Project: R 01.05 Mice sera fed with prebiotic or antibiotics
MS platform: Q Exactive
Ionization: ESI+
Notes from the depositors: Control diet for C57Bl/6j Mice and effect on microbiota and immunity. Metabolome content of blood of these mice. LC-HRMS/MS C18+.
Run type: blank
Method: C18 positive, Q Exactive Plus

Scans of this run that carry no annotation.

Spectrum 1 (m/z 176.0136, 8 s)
<pre>
55.9353/49
97.0081/46
106.9923/42
125.0027/100
128.9509/28
135.9452/10
146.9613/20
153.9558/9
158.0030/25
176.0138/10
</pre>

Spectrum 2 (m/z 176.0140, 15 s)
<pre>
55.9354/39
88.9692/9
97.0084/43
106.9926/44
125.0030/100
128.9513/28
135.9459/11
146.9621/20
158.0034/23
176.0138/10
</pre>

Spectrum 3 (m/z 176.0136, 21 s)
<pre>
55.9353/44
88.9690/10
97.0082/49
106.9923/54
125.0027/100
128.9510/31
135.9457/10
146.9615/21
158.0030/27
176.0132/13
</pre>

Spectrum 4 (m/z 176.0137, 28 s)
<pre>
55.9353/38
97.0081/41
106.9924/45
125.0028/100
128.9511/24
135.9454/13
146.9615/20
153.9559/8
158.0029/25
176.0133/11
</pre>

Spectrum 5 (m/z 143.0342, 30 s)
<pre>
55.0551/13
57.0343/4
69.0710/3
72.9276/3
72.9380/4
83.0864/4
97.0084/4
120.0241/12
125.0240/4
143.0340/100
</pre>

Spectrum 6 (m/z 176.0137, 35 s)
<pre>
55.9352/34
78.9976/9
97.0081/43
106.9924/45
125.0027/100
128.9510/27
135.9453/11
146.9615/19
158.0030/22
176.0132/14
</pre>

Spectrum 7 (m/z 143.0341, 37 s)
<pre>
55.0550/10
56.9429/5
68.9647/6
69.0340/6
72.9378/4
97.0079/5
97.0655/5
97.1017/6
120.0239/12
143.0338/100
</pre>

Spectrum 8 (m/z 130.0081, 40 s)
<pre>
60.9873/5
78.9977/21
97.0081/100
120.0238/21
130.0081/4
</pre>

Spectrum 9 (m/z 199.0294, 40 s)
<pre>
55.0551/4
74.0972/20
78.9978/10
97.0081/32
100.0763/4
106.9924/53
125.0027/100
128.9512/4
158.0029/51
176.0135/25
</pre>

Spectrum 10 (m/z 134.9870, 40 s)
<pre>
78.9977/16
97.0081/100
106.9924/8
125.0028/20
</pre>

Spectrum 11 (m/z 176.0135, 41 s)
<pre>
78.9977/18
97.0081/48
106.9923/61
125.0027/100
158.0029/28
176.0134/11
</pre>

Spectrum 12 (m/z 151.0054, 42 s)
<pre>
68.9528/45
68.9829/16
75.9361/19
82.0144/17
86.9934/31
100.0248/63
105.0036/40
110.0091/19
118.0355/14
128.0195/100
</pre>

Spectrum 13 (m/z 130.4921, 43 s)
<pre>
60.9873/6
78.9977/19
97.0081/100
120.0239/18
</pre>

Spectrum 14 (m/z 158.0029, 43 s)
<pre>
55.9351/5
78.9977/20
97.0081/60
106.9923/55
125.0027/100
</pre>

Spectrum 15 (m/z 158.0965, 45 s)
<pre>
53.0394/5
55.9352/16
78.9977/13
97.0081/66
106.9923/52
111.9686/5
125.0026/100
128.9504/5
146.9617/4
158.0964/39
</pre>

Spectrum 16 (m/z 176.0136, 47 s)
<pre>
55.9353/18
78.9977/10
97.0081/49
106.9924/49
125.0027/100
128.9510/13
135.9456/7
146.9612/7
158.0029/24
176.0133/11
</pre>

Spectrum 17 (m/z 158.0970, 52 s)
<pre>
53.0396/11
55.9354/42
78.9978/10
97.0084/63
106.9926/43
111.9690/9
125.0030/100
128.9513/11
146.9616/10
158.0969/75
</pre>

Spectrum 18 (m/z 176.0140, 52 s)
<pre>
55.9353/31
78.9979/10
97.0083/50
106.9926/50
125.0030/100
128.9511/21
135.9456/11
146.9618/17
158.0034/27
176.0139/13
</pre>

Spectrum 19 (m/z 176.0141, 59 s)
<pre>
55.9353/30
78.9977/8
97.0082/43
106.9924/48
125.0027/100
128.9510/19
135.9454/10
146.9614/11
158.0031/25
176.0129/11
</pre>

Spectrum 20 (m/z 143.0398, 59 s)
<pre>
55.0551/76
69.0344/38
97.0078/36
120.0241/100
</pre>

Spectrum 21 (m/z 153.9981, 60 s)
<pre>
55.9353/66
72.9380/27
90.9483/17
107.9510/13
113.9640/10
116.9666/23
125.9613/23
130.9821/100
135.9456/44
153.9977/12
</pre>

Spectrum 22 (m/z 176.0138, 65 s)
<pre>
55.9353/30
78.9979/9
97.0083/49
106.9926/46
125.0029/100
128.9511/24
135.9456/12
146.9617/16
158.0032/24
176.0138/14
</pre>

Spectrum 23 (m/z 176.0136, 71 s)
<pre>
55.9352/31
78.9977/11
97.0081/50
106.9924/49
125.0027/100
128.9510/24
135.9457/9
146.9615/20
158.0029/24
176.0132/13
</pre>

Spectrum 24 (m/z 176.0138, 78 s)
<pre>
55.9353/23
78.9977/10
97.0083/47
106.9925/51
125.0029/100
128.9513/18
135.9458/6
146.9616/11
158.0032/31
176.0137/15
</pre>

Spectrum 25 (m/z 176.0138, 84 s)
<pre>
55.9354/24
78.9979/10
97.0083/45
106.9925/42
125.0030/100
128.9514/13
135.9457/8
146.9618/8
158.0033/22
176.0135/13
</pre>

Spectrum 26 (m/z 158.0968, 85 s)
<pre>
53.0396/7
55.9354/35
72.9379/6
78.9978/12
97.0083/62
106.9926/47
125.0030/100
128.9510/9
146.9615/8
158.0968/63
</pre>

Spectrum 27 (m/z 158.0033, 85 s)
<pre>
53.0395/6
55.9353/23
78.9978/13
95.0495/4
97.0083/58
106.9925/41
125.0029/100
128.9510/5
135.9454/4
146.9619/4
</pre>

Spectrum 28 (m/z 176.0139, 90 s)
<pre>
55.9353/21
78.9979/9
97.0083/44
106.9925/42
125.0029/100
128.9511/15
135.9458/8
146.9617/13
158.0032/26
176.0138/13
</pre>

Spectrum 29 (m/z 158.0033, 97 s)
<pre>
53.0394/9
55.9352/29
70.9424/5
78.9976/12
97.0081/65
106.9923/46
111.9687/8
125.0027/100
128.9508/9
146.9615/6
</pre>

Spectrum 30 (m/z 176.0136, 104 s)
<pre>
55.9353/28
78.9978/10
97.0081/47
106.9923/47
125.0027/100
128.9508/21
135.9454/9
146.9612/13
158.0029/23
176.0136/16
</pre>

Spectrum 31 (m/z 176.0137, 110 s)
<pre>
55.9353/27
78.9979/9
97.0082/50
106.9925/48
125.0029/100
128.9509/19
135.9456/9
146.9612/14
158.0031/23
176.0136/14
</pre>

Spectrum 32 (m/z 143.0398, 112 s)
<pre>
55.0551/48
97.0082/61
120.0236/100
125.0245/22
</pre>

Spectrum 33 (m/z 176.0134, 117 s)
<pre>
55.9352/23
78.9976/11
97.0080/45
106.9922/46
125.0026/100
128.9505/15
135.9454/8
146.9612/12
158.0029/28
176.0132/11
</pre>

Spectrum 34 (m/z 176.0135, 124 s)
<pre>
55.9352/25
78.9977/9
97.0081/45
106.9922/50
125.0026/100
128.9507/16
135.9452/9
146.9611/13
158.0028/23
176.0130/12
</pre>

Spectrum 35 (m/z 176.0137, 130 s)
<pre>
55.9353/28
78.9977/9
97.0081/47
106.9924/51
125.0028/100
128.9510/23
135.9452/8
146.9613/15
158.0032/27
176.0136/13
</pre>

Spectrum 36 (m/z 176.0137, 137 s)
<pre>
55.9353/26
78.9977/8
97.0082/46
106.9924/49
125.0027/100
128.9509/21
135.9456/10
146.9613/13
158.0030/22
176.0139/12
</pre>

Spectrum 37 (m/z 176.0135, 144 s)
<pre>
55.9352/27
78.9976/9
97.0081/48
106.9924/47
125.0027/100
128.9507/20
135.9455/8
146.9613/13
158.0029/24
176.0131/12
</pre>

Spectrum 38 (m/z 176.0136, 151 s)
<pre>
55.9352/27
78.9977/8
97.0082/45
106.9924/44
125.0028/100
128.9508/18
135.9455/8
146.9613/11
158.0030/27
176.0132/12
</pre>

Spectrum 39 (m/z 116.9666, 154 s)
<pre>
72.0450/37
74.0971/6
80.9458/19
116.9666/100
</pre>

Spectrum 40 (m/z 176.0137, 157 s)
<pre>
55.9353/29
78.9977/14
97.0082/52
106.9924/47
125.0028/100
128.9509/19
135.9456/9
146.9614/15
158.0029/22
176.0133/13
</pre>

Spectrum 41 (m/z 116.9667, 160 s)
<pre>
71.0500/8
72.0452/33
80.9459/12
116.9667/100
</pre>

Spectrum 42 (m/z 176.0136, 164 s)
<pre>
55.9352/32
78.9979/10
97.0081/49
106.9923/47
125.0028/100
128.9510/16
135.9458/10
146.9615/10
158.0028/26
176.0135/13
</pre>

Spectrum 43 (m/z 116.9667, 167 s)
<pre>
71.0499/10
72.0452/24
80.9459/15
116.9666/100
</pre>

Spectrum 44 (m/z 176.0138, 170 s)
<pre>
55.9353/26
78.9977/9
97.0083/42
106.9925/45
125.0029/100
128.9512/19
135.9459/8
146.9615/14
158.0032/25
176.0135/12
</pre>

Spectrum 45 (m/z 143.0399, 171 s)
<pre>
55.0551/41
56.9432/19
97.0081/26
106.0465/17
120.0242/100
</pre>

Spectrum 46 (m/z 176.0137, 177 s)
<pre>
55.9353/26
78.9978/8
97.0082/45
106.9925/47
125.0028/100
128.9510/18
135.9456/8
146.9614/11
158.0030/22
176.0136/14
</pre>

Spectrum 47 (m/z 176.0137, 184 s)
<pre>
55.9353/26
78.9979/10
97.0082/46
106.9925/42
125.0028/100
128.9510/20
135.9451/7
146.9615/12
158.0031/24
176.0140/10
</pre>

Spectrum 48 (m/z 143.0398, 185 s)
<pre>
55.0550/29
62.0749/24
72.9380/29
120.0241/100
</pre>

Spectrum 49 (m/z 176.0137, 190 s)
<pre>
55.9353/29
78.9977/7
97.0082/42
106.9925/45
125.0029/100
128.9511/20
135.9456/7
146.9614/14
158.0032/28
176.0135/13
</pre>

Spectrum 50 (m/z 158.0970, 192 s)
<pre>
53.0396/10
55.9354/40
78.9979/15
97.0084/63
106.9926/45
111.9689/10
125.0031/100
128.9513/9
146.9618/8
158.0969/69
</pre>

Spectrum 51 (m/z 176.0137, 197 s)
<pre>
55.9353/30
78.9977/9
97.0082/52
106.9925/49
125.0029/100
128.9508/17
135.9458/11
146.9614/15
158.0031/27
176.0137/12
</pre>

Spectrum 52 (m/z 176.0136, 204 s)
<pre>
55.9353/23
88.9691/6
97.0082/41
106.9924/40
125.0028/100
128.9508/19
135.9456/6
146.9615/11
158.0030/23
176.0137/10
</pre>

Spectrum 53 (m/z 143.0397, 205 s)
<pre>
55.0551/44
59.9194/30
60.9666/28
71.0500/33
97.0082/65
120.0240/100
</pre>

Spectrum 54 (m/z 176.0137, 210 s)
<pre>
55.9353/29
78.9977/9
97.0081/44
106.9924/46
125.0028/100
128.9510/15
135.9454/9
146.9618/10
158.0031/22
176.0134/13
</pre>

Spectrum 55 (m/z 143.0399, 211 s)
<pre>
55.0552/63
68.9475/43
97.0083/52
97.0657/33
120.0242/100
</pre>

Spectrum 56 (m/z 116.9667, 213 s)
<pre>
71.0501/10
72.0452/38
80.9458/14
99.0447/5
116.9667/100
</pre>

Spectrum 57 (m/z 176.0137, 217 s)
<pre>
55.9353/29
78.9978/7
97.0082/46
106.9924/45
125.0028/100
128.9509/15
135.9451/8
146.9618/13
158.0029/25
176.0138/10
</pre>

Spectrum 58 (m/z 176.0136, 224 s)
<pre>
55.9352/29
78.9977/8
97.0081/49
106.9924/46
125.0028/100
128.9510/19
135.9454/10
146.9614/13
158.0032/23
176.0136/14
</pre>

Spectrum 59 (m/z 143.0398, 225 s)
<pre>
53.0694/25
55.0552/53
69.0344/33
86.0606/28
91.9431/26
97.0083/40
97.0653/33
120.0240/100
</pre>

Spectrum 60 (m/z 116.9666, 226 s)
<pre>
69.0533/7
71.0500/6
72.0452/34
80.9459/19
116.9666/100
</pre>
